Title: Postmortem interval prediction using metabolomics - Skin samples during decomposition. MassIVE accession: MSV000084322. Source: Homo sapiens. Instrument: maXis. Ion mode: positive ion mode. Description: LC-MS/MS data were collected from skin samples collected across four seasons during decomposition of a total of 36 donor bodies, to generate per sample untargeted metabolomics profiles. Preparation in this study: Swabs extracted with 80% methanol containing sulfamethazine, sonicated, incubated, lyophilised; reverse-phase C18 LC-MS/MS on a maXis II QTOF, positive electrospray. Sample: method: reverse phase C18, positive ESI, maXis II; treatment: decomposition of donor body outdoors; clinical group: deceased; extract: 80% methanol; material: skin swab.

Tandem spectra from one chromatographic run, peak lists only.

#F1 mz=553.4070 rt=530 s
99.0481 8
127.1142 7
132.1033 8
133.0903 7
181.1155 8
211.1288 21
253.1874 15
309.1992 8
551.4089 8
553.4058 100

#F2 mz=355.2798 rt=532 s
115.0790 9
184.1356 7
279.2235 9
298.3480 6
338.2658 10
353.1935 10
353.2498 7
355.2774 100

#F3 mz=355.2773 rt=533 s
165.1301 100
177.1557 67
211.1163 59
214.1679 79
223.0501 63
285.2358 65
321.2132 44
338.3398 83
338.3648 54
339.3050 63

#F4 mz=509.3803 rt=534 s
179.1022 21
226.1443 21
228.2301 21
320.1247 22
339.1637 36
469.3617 32
471.3608 23
507.3844 22
507.4261 27
509.3735 100

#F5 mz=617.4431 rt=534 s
117.0791 15
169.0907 23
199.1374 18
263.0736 16
331.1271 15
333.1729 44
337.0590 15
402.3491 14
615.5821 15
617.4358 100

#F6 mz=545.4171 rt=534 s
111.1198 9
181.1213 8
261.1086 10
261.1465 37
262.1598 9
262.2052 7
288.1959 7
296.1890 6
337.0863 7
545.4188 100

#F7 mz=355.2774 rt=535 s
254.2203 32
291.0848 70
309.2068 75
353.0664 100
353.3112 66

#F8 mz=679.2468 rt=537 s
337.1031 79
338.1082 24
340.3588 17
365.1262 98
439.2024 37
495.2513 47
551.3157 32
607.3857 31
663.4553 100
664.4528 47

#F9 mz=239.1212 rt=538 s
105.0253 13
120.0050 7
133.1086 17
163.0585 20
163.0787 100
164.0792 23
179.1432 7
221.1102 9

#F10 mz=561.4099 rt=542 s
149.1305 11
233.1543 11
244.1633 10
293.1072 10
301.2086 11
371.3490 15
544.5018 10
558.4098 11
559.3984 11
561.4038 100

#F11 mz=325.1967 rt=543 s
136.9762 15
207.1377 21
283.0658 19
289.1817 16
311.7245 4
325.1984 100

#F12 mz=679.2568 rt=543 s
337.1047 80
338.1096 45
365.1366 100
366.0832 15
366.1456 58
607.3846 25
663.4554 18
676.4168 14
677.4380 17
677.4853 26

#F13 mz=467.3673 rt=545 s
109.1017 27
111.0824 18
124.0940 40
141.1345 16
153.1283 16
172.9718 17
180.9839 15
350.2802 22
405.1601 18
467.3607 100

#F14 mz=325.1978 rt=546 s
180.1462 80
209.1142 55
215.0458 100
233.1595 71
251.0356 18
263.2260 89
289.1810 68
307.1988 59
323.1963 73

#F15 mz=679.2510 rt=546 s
165.0923 13
175.0994 13
337.0902 61
365.1302 100
366.1361 38
495.2505 16
551.3201 13
664.4640 14
677.4719 17
677.5378 15

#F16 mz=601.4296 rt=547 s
227.1963 37
285.2425 12
315.1499 13
315.2993 15
317.1702 100
318.1127 12
365.1370 13
598.4928 12
599.4362 24
599.4852 26

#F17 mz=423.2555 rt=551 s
123.1081 25
161.0649 18
162.9622 20
180.9673 24
180.9903 100
187.1294 32
257.2301 25
293.1179 27
311.1269 21
311.1514 27

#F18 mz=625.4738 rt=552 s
143.1093 47
167.1013 46
175.1352 56
213.1453 46
227.1155 46
299.2815 43
345.2599 45
371.2204 43
623.4609 69
623.5044 100

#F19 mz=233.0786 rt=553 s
205.1584 22
233.0757 100

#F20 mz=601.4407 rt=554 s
273.1564 19
283.2719 18
317.1656 67
318.1741 38
319.1826 88
411.3029 19
411.3669 100
412.3417 25
412.3765 22
599.4462 34

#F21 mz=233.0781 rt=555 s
180.7242 6
233.0809 100

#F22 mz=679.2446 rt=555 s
95.0852 5
139.1501 6
157.1151 6
337.1032 54
338.1083 14
365.1373 100
366.0930 10
366.1252 16
367.1368 7
411.3267 6

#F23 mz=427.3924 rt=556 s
95.0891 100
175.1451 58
215.1850 44
219.1639 52
234.1657 45
243.2061 52
273.2196 61
409.3959 56
410.3980 47
425.3651 54

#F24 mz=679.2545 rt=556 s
337.0615 16
337.1008 64
338.1153 10
348.1604 9
365.0289 10
365.1300 100
366.1435 15
411.3783 8
602.4876 11
677.5054 10

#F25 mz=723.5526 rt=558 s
117.0980 11
251.0390 12
295.2260 11
467.8082 13
505.2717 12
506.3534 11
720.6437 13
721.2029 12
721.5353 24
723.5616 100

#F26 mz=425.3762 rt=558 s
109.1053 23
173.1382 13
175.1531 14
180.9908 100
199.0009 21
203.1744 18
233.1650 16
237.0603 22
246.2247 15
423.2386 19

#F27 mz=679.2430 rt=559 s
85.1051 9
308.2878 10
337.1028 79
338.0844 11
339.2874 10
365.1316 100
366.1377 16
391.2477 10
602.5189 10
677.4910 11

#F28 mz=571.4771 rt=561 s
121.1040 4
241.2132 4
261.1458 16
296.2348 4
411.3622 100
412.3635 22
413.3486 6
413.3710 4
569.4823 4
571.4690 4

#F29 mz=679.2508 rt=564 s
231.1654 10
233.2251 9
262.1833 9
337.1018 77
338.1014 28
361.2033 9
365.1345 100
366.1280 34
367.1694 11
677.5112 16

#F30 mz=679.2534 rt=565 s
201.1091 9
308.2724 9
337.0535 9
337.1102 37
338.1086 19
361.2369 10
365.0368 11
365.1323 100
366.1375 13
677.5398 20

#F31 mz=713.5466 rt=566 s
115.0757 12
117.0890 34
157.1266 16
175.1324 47
389.2523 11
447.2849 17
505.3334 12
679.4665 21
711.5582 12
713.5522 100

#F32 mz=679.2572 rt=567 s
283.2688 14
285.2681 8
337.1017 56
338.1039 22
339.2884 9
365.1360 100
366.1341 36
425.3456 7
677.4996 19
677.5304 20

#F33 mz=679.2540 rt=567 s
337.0948 34
338.1066 9
339.2463 7
365.0250 7
365.0524 7
365.1356 100
366.1359 18
367.1413 8
513.2461 6
677.5084 21

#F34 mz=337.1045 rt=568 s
256.9511 2
266.1568 3
287.0377 3
337.1045 100

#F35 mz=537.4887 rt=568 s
123.1088 6
133.0873 6
134.0995 6
137.1221 6
163.1470 8
245.2252 12
262.2238 9
262.2547 7
535.4424 10
537.4863 100

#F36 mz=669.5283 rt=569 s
114.0975 5
208.1081 4
316.2358 6
325.1841 6
365.1408 7
388.2439 5
498.2706 5
653.5450 6
667.5099 12
669.5294 100

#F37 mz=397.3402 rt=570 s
109.1007 27
123.1111 31
147.1204 33
173.1360 32
174.1405 28
179.1809 32
188.1459 28
301.2914 40
377.2238 29
395.3653 100

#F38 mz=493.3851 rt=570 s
165.0903 8
166.1124 11
185.0933 7
193.1256 9
269.1399 6
285.2354 6
293.1579 10
305.2377 8
381.2542 23
493.3803 100

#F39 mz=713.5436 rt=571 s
99.0765 10
115.0747 27
117.0902 21
175.1327 34
337.1140 9
485.3145 9
564.3981 10
621.3947 15
711.5336 24
713.5469 100

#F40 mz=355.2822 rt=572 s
291.1538 9
296.2220 7
297.3138 11
320.0233 5
343.9822 6
353.2822 6
355.2771 100

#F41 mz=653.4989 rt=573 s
181.0872 1
255.2078 1
337.0030 1
337.0521 4
337.1075 33
338.1067 7
650.5414 1
651.5118 1
651.5702 2
653.4958 100

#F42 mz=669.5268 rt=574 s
183.0942 5
245.0959 4
251.1273 4
313.2718 4
325.1855 4
423.3835 6
452.3722 5
667.4824 8
667.5508 12
669.5280 100

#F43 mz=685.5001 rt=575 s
189.1223 17
273.1693 17
295.0136 17
391.1547 19
401.2293 100
682.3554 18
682.5032 17
683.4670 19
683.5555 31
683.6025 17

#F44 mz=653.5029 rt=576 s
101.0751 3
227.1891 3
232.1969 3
337.0147 3
337.1036 100
338.1048 14
339.0981 2
600.3427 3
651.2689 3
653.4965 42

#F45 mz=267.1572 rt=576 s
147.1113 87
163.1080 94
175.1436 53
237.8790 77
265.1426 100

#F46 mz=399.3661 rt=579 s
97.0624 60
131.0869 81
135.1143 74
159.0796 86
163.1498 62
175.1559 100
191.1753 69
289.2871 62
299.1680 60
303.3112 91

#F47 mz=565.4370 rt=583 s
139.0980 12
198.1488 11
242.2047 10
280.2408 7
299.2164 11
308.2709 9
367.2841 10
438.2930 8
563.2086 8
565.4450 100

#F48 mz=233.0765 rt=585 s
190.8808 13
233.0773 100

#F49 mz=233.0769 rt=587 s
174.0733 10
192.1216 11
233.0751 100

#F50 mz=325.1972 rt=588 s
90.9679 12
117.0880 21
158.9704 18
175.1259 14
261.8994 17
262.8880 12
279.8993 9
323.1303 12
323.1735 17
325.1951 100

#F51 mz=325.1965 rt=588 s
279.9051 7
323.1923 27
325.2000 100

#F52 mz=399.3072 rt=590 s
261.1087 18
262.1049 10
337.0921 24
340.3029 7
382.3992 12
383.4366 6
397.3522 4
399.3077 100

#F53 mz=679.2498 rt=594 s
269.1051 2
337.1045 58
338.0493 3
338.1126 9
339.1143 2
364.9371 2
365.1341 100
366.1424 19
441.2229 2
676.5223 2

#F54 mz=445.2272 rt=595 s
179.0521 21
184.8857 25
243.0895 13
315.0996 59
343.1627 14
389.1739 20
399.1656 16
443.3115 18
443.3414 24
445.2293 100

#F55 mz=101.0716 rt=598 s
90.9480 25
98.0041 22
101.0719 100

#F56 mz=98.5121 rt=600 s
82.9995 20
86.9903 18
87.0067 100
96.0075 79
